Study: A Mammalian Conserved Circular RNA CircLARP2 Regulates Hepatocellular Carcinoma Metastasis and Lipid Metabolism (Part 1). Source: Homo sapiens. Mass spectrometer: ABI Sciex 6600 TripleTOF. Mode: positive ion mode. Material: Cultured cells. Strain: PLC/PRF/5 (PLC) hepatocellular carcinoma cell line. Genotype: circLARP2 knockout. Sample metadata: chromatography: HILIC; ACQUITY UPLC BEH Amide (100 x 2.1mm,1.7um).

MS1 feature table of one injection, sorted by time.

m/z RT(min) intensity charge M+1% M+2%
794.685 13.75 6.3e6 1 62 -
814.670 13.75 6.1e6 - - -
866.660 13.75 5.9e6 1 50 -
581.548 13.75 5.6e6 1 33 -
1174.054 13.75 3.6e6 1 81 38
760.617 13.75 3.5e6 1 52 -
812.697 13.75 3.3e6 - - -
1200.067 13.75 2.8e6 - - -
602.622 13.75 2.7e6 - - -
262.252 13.75 2.3e6 - - -
645.541 13.76 1.1e7 1 45 -
863.695 13.76 1.1e7 1 57 -
892.675 13.76 1.1e7 1 64 -
1216.062 13.76 3.2e6 1 88 -
635.500 13.76 3.0e6 - - -
341.304 13.77 8.4e6 - - -
920.708 13.77 6.5e6 1 62 -
614.573 13.77 3.6e6 1 60 -
671.557 13.77 2.6e6 - - -
643.602 13.77 2.1e6 - - -
784.621 13.78 1.9e7 1 54 -
840.689 13.78 7.1e6 - - -
1138.814 13.80 2.3e6 - - -
703.574 13.80 1.7e6 - - -
605.551 13.82 7.5e6 - - -
914.617 13.82 3.1e6 - - -
1656.400 13.82 2.5e6 - - -
217.851 13.82 2.3e6 - - -
1434.213 13.82 2.2e6 - - -
797.689 13.83 1.4e7 - - -
1659.369 13.83 4.6e6 1 91 56
1685.382 13.83 3.9e6 1 129 71
876.645 13.83 2.3e6 - - -
784.582 13.83 1.9e6 - - -
835.175 13.84 5.8e6 - - -
226.120 13.84 2.7e6 - - -
1652.372 13.86 9.4e6 1 154 75
1641.378 13.86 4.5e6 2 113 -
1649.867 13.86 3.4e6 2 112 -
1242.017 13.86 3.0e6 2 144 -
1235.036 13.86 3.0e6 - - -
842.157 13.86 2.5e6 2 151 -
843.662 13.86 2.3e6 - - -
894.694 13.87 7.8e6 1 58 -
1652.874 13.87 6.5e6 2 223 -
1235.538 13.87 1.5e6 - - -
853.653 13.89 1.8e7 1 54 21
339.289 13.89 8.4e6 1 22 -
1245.026 13.89 7.1e6 2 124 -
631.564 13.89 6.9e6 1 43 -
666.603 13.89 6.0e6 1 34 -
640.585 13.89 5.2e6 1 38 -
367.320 13.89 4.3e6 - - -
606.553 13.89 3.9e6 1 30 -
762.590 13.89 2.4e6 - - -
1655.382 13.89 1.9e6 - - -
778.607 13.91 5.4e6 1 56 -
810.678 13.91 3.2e6 1 53 -
598.576 13.91 1.8e6 - - -
1460.232 13.92 2.3e6 1 91 -
618.618 13.92 2.3e6 - - -
899.652 13.92 2.2e6 - - -
921.711 13.92 1.6e6 - - -
589.555 13.92 1.6e6 - - -
1486.250 13.92 1.4e6 - - -
603.531 13.94 9.6e6 1 40 -
645.542 13.94 7.0e6 1 52 -
636.628 13.94 5.9e6 1 47 -
855.702 13.94 4.8e6 - - -
790.668 13.94 4.5e6 1 54 -
786.634 13.94 2.8e6 1 19 -
868.668 13.94 2.5e6 1 43 -
850.671 13.94 2.1e6 - - -
918.692 13.94 2.0e6 1 52 -
748.617 13.94 1.6e6 - - -
1279.524 13.94 1.6e6 - - -
661.516 13.94 1.5e6 - - -
905.668 13.97 4.4e6 1 57 -
629.547 13.97 4.2e6 - - -
864.700 13.97 2.2e6 - - -
1150.819 13.97 1.8e6 1 72 -
658.610 13.97 1.6e6 - - -
671.558 13.98 1.0e7 1 51 11
610.613 13.98 5.3e6 1 36 -
580.602 13.98 2.8e6 1 41 -
814.689 13.98 2.4e6 - - -
782.567 13.98 2.2e6 1 47 -
687.532 13.98 1.9e6 - - -
592.602 13.98 1.7e6 1 42 -
697.573 14.00 2.3e6 1 49 -
866.699 14.03 2.0e6 1 65 -
1011.751 14.05 1.7e6 1 38 -
693.688 14.06 1.4e7 1 48 -
1296.249 14.06 1.2e7 1 100 48
686.584 14.06 1.0e7 1 57 15
721.717 14.06 6.9e6 1 48 -
692.665 14.06 5.2e6 - - -
687.627 14.06 2.8e6 1 69 29
732.584 14.06 2.2e6 1 56 -
820.701 14.08 1.4e7 1 53 17
600.607 14.08 1.2e7 1 43 9
828.646 14.08 1.0e7 1 41 14
860.694 14.08 9.6e6 1 46 19
749.748 14.08 8.1e6 1 56 -
735.732 14.08 5.9e6 1 57 15
998.747 14.08 4.1e6 1 59 34
1341.306 14.08 2.2e6 1 80 -
878.661 14.08 1.6e6 1 60 -
692.619 14.08 1.5e6 - - -
282.279 14.09 1.2e7 1 20 -
976.764 14.09 9.7e6 1 71 22
838.716 14.09 9.4e6 1 61 15
652.659 14.09 6.8e6 1 52 13
658.649 14.09 5.8e6 1 57 -
1367.913 14.09 2.9e6 1 56 35
252.268 14.09 2.7e6 - - -
802.630 14.11 9.5e6 1 57 15
1292.215 14.12 1.5e7 1 91 48
1270.233 14.12 6.9e6 1 94 42
660.567 14.12 2.9e6 1 39 -
654.639 14.12 1.8e6 - - -
1482.299 14.13 5.3e6 - - -
661.612 14.13 4.2e6 1 37 -
1460.311 14.13 1.9e6 1 92 -
852.646 14.15 1.7e7 1 48 -
1266.200 14.15 1.3e7 1 84 38
843.731 14.15 8.2e6 1 49 15
636.627 14.15 6.6e6 1 40 -
574.592 14.15 4.8e6 1 40 -
667.672 14.15 4.8e6 1 54 -
602.623 14.15 4.5e6 1 55 -
711.627 14.15 4.1e6 1 49 16
1244.217 14.15 3.5e6 1 108 39
723.731 14.15 3.3e6 1 42 -
772.619 14.15 3.1e6 1 52 -
1434.301 14.15 3.1e6 1 63 -
666.650 14.15 2.9e6 - - -
695.698 14.15 2.2e6 1 54 -
709.717 14.15 2.1e6 1 48 -
824.688 14.15 1.7e6 1 60 -
651.644 14.16 1.1e7 - - -
1456.283 14.16 1.0e7 1 94 49
656.633 14.16 7.8e6 1 54 -
1624.387 14.16 7.1e6 1 116 70
1646.368 14.18 1.6e7 1 116 65
674.644 14.18 2.5e6 1 48 -
896.648 14.18 2.2e6 1 69 -
913.816 14.18 1.6e6 1 88 -
786.671 14.18 1.5e6 - - -
857.754 14.19 1.2e7 1 62 20
850.653 14.19 1.0e7 1 55 -
904.714 14.19 4.4e6 1 69 -
236.237 14.19 3.8e6 - - -
856.735 14.19 2.2e6 - - -
368.388 14.19 2.0e6 1 23 -
880.714 14.21 4.3e6 1 60 -
379.013 14.21 1.7e6 - - -
884.709 14.22 9.7e6 1 67 21
988.764 14.22 5.7e6 1 56 20
1483.304 14.22 5.2e6 1 46 -
970.754 14.22 2.9e6 1 67 31
922.723 14.22 1.7e6 1 76 -
854.698 14.24 1.5e7 1 52 -
839.696 14.24 1.1e7 1 59 -
646.648 14.24 4.0e6 1 38 -
1010.747 14.24 3.5e6 1 63 23
671.559 14.24 2.8e6 1 39 -
838.684 14.24 2.6e6 - - -
832.677 14.24 2.2e6 1 56 -
262.252 14.25 1.5e7 1 21 -
613.610 14.25 7.5e6 - - -
1296.249 14.25 2.2e6 - - -
1318.231 14.27 1.1e7 1 87 44
693.689 14.27 3.6e6 1 58 -
692.665 14.27 3.1e6 - - -
280.263 14.27 2.5e6 - - -
907.685 14.27 1.5e6 1 48 -
686.583 14.28 6.3e6 1 45 17
749.748 14.28 3.1e6 1 49 14
735.732 14.28 2.0e6 1 52 -
721.717 14.28 1.9e6 1 50 -
876.680 14.28 1.8e6 1 55 -
654.639 14.28 1.7e6 1 52 -
1205.860 14.30 1.9e6 1 82 32
828.683 14.31 2.2e7 - - -
906.258 14.31 9.5e6 1 80 79
858.692 14.31 7.9e6 1 54 -
1227.841 14.31 2.3e6 1 74 33
659.558 14.33 1.8e6 - - -
851.698 14.36 1.2e7 1 56 16
490.498 14.36 2.4e6 1 40 -
685.574 14.36 1.9e6 - - -
856.713 14.41 7.8e6 1 54 -
1164.834 14.41 3.5e6 1 71 28
1186.815 14.41 2.9e6 1 73 29
660.665 14.41 1.5e6 1 51 -
672.625 14.43 2.2e7 1 47 12
804.683 14.43 1.2e7 1 54 16
633.636 14.43 5.2e6 - - -
826.665 14.43 2.1e6 1 51 -
